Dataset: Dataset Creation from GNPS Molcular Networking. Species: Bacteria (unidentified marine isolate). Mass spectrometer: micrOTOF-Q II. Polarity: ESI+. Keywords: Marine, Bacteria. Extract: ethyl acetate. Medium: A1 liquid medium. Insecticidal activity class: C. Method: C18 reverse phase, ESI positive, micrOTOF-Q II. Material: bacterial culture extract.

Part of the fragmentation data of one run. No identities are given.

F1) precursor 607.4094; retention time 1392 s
strong (>30%): 607.4071
medium (5-30%): 105.0627 307.2536 319.1776 338.2305 590.3599 605.3881
weak (<5%): 280.1628 307.1606 308.2628 311.2366 315.1223 333.1413 337.1516 339.2450 350.2676 353.2043 443.2212 571.3235 586.4364 588.3490 604.4704

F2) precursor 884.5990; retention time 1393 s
strong (>30%): 89.0572 133.0889 277.2167 278.2153 300.1247 327.1624 329.1916 333.1304 343.1161 403.2066 420.2673 439.2318 449.0984 452.6573 491.1551 499.1914 513.3610 529.1910 566.8069 834.5327 869.5665 884.6011

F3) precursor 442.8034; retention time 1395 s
strong (>30%): 98.0553 103.0498 123.0860 133.0788 148.0699 265.1588 291.1704 296.2445 312.1301 320.1905 329.1393 345.2351 377.2620 378.2355 379.2753 397.3463 407.2601 409.3521 425.1147 425.3331 427.1479 440.3810

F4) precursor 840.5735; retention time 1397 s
strong (>30%): 824.5400 840.5671
medium (5-30%): 121.0597 133.0843 277.2188 397.2502 823.5369 825.5425
weak (<5%): 122.0671 128.0661 311.2437 368.2853 369.1649 379.2076 390.2904 402.1643 437.2501 517.2971 678.5043 713.4451 826.5992 838.3289

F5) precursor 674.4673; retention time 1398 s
strong (>30%): 657.4272 674.4641
medium (5-30%): 103.0430 291.1212 327.1599 329.1577 339.1913 349.2489 395.2576 426.2281 473.2633 484.2751 517.3007 537.4886 614.4262 655.4937 658.4360 659.4155 672.4286
weak (<5%): 129.0613 343.1165 455.3135

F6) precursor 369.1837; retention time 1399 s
strong (>30%): 324.3238
medium (5-30%): 325.3309 367.2440
weak (<5%): 99.0634 106.0407 115.0496 230.1176 260.1223 277.2570 287.1888 308.8240 315.1929 319.1608 320.1361 321.1328 326.1862 327.1888 333.2513 335.2949 336.1722 343.7409 355.1902

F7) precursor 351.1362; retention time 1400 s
strong (>30%): 335.1276 351.1366
medium (5-30%): 91.0481 105.0518 107.0847 111.0497 139.1099 244.0473 256.2006 264.1388 268.2974 273.1281 279.2213 293.0973 317.1977 319.1321 323.1547 328.0917 329.3257 335.2869 349.1735 349.3398

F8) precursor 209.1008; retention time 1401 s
strong (>30%): 103.0520 131.0535 168.0792
medium (5-30%): 94.0191 94.9674 98.0568 102.0458 104.0678 105.0383 111.0714 114.0899 115.0625 116.0851 132.0508 133.1070
weak (<5%): 142.1134

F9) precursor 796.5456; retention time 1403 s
strong (>30%): 796.5388
medium (5-30%): 277.2160 779.5165 780.5179
weak (<5%): 117.0706 121.0606 133.0846 145.1092 147.0823 278.2123 303.2289 309.1975 317.2775 321.2350 338.2603 343.1163 351.1456 353.2102 397.2357 482.2719 667.3970 781.5176

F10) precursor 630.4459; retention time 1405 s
strong (>30%): 106.0840 316.2847 630.4434
medium (5-30%): 317.2850 333.2691 338.2643 441.3173 442.3110 473.2504 481.3584 577.4100 595.4163 596.4348 613.4229 627.5034 628.2980 628.4606
weak (<5%): 105.0672 291.2083 315.1581 320.0724 367.1655

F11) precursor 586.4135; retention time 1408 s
strong (>30%): 105.0706 119.0801 269.1689 291.1933 299.2538 311.2959 313.1843 319.2180 343.1381 379.3761 459.3370 569.3822 570.4263 584.2682 584.4125
medium (5-30%): 103.0413 123.0760 123.1258 314.9835 511.4120 523.3156 551.8993

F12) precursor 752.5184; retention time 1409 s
strong (>30%): 752.5144
medium (5-30%): 735.4846 736.4896
weak (<5%): 121.0638 133.0840 147.0832 277.2130 278.2190 309.1923 321.2445 353.2162 397.2437 623.3670 691.4653 737.4925 738.4960
